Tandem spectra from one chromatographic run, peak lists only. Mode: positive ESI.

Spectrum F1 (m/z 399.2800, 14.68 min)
> 25 %: 122.0629; 133.1054; 150.0995; 161.0199; 192.1052; 217.0727; 256.9507; 315.1227; 376.4113; 381.2285; 399.2751.

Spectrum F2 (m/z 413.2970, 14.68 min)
≤ 25 %: 181.0491; 198.9765; 264.2055; 301.0604; 313.1819; 371.1576; 386.1590; 395.1740; 395.2085. > 25 %: 413.3013.

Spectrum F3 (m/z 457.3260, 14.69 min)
> 25 %: 133.0818; 251.0952; 315.1585; 355.1488; 363.4014.

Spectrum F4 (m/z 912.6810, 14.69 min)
≤ 25 %: 311.2495; 365.0960; 556.6298; 781.6974; 787.9910; 791.6035; 852.5450; 856.3113; 867.5303; 876.6884. > 25 %: 912.6758.

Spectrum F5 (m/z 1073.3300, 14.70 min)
≤ 25 %: 221.0801; 223.0775; 224.0677; 281.0633; 284.7364; 299.0933; 356.0795; 357.0675; 358.0615; 431.0872; 431.1005; 445.1348; 446.1319; 447.1048; 447.1294; 503.1178; 816.2308; 1038.2716; 1039.2911. > 25 %: 355.0693; 371.0999; 371.1224; 372.1007; 373.1023; 429.0924; 430.0866; 445.1176; 446.1090.

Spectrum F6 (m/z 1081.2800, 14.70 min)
≤ 25 %: 335.8868; 383.2131; 412.3505; 543.8312; 911.7877; 945.0825; 1000.7054; 1035.9305. > 25 %: 1081.2743.

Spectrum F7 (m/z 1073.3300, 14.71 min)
≤ 25 %: 115.0855; 221.0778; 281.0604; 282.0534; 295.1122; 298.0805; 300.0740; 327.1796; 339.7036; 341.0110; 371.0795; 372.0902; 372.1002; 372.1252; 430.0844; 446.1367; 465.1331; 505.1005; 522.1414; 1054.3402. > 25 %: 355.0673; 356.0699; 371.1065; 373.1055; 429.0887; 431.0995; 445.1215; 446.1182.

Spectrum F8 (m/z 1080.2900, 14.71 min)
> 25 %: 635.0662; 647.1461; 845.6102; 865.7916; 912.9182; 920.0302; 978.9450; 1023.7036; 1064.8577.

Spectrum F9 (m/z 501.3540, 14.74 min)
≤ 25 %: 175.0541; 270.1974; 277.1698; 295.1874. > 25 %: 135.0809; 211.1493; 270.9564; 362.3986; 457.1357; 481.5647.

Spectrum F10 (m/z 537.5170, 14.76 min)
≤ 25 %: 209.9809; 253.2666; 254.2384; 254.2518; 276.9870; 281.2879; 281.3005; 282.3090; 283.2661; 283.2862; 300.3115; 309.3325; 310.3079; 310.3197; 437.3032; 519.5305. > 25 %: 282.2800; 299.3077.

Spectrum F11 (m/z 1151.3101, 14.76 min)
≤ 25 %: 354.9329; 372.1041; 692.7498; 848.9294; 1068.9987. > 25 %: 559.5175; 597.1783; 1132.1339; 1151.3250.

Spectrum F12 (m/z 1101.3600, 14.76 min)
≤ 25 %: 255.1193; 429.1034; 447.1118; 846.0666. > 25 %: 1101.3593.

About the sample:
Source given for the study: cover crops
Study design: Root exudates of about 19 cover crop species were profiled by untapped LC-MS/MS in data-dependent acquisition mode. Each species has about three replicates, alongside pooled QC and blank samples. The design supports comparing exudate profiles between species.
Preparation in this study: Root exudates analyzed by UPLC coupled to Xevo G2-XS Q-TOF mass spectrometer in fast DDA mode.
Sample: material: root exudate
Dataset: CoverCrop RootExudates LCMS/MS DDA
MassIVE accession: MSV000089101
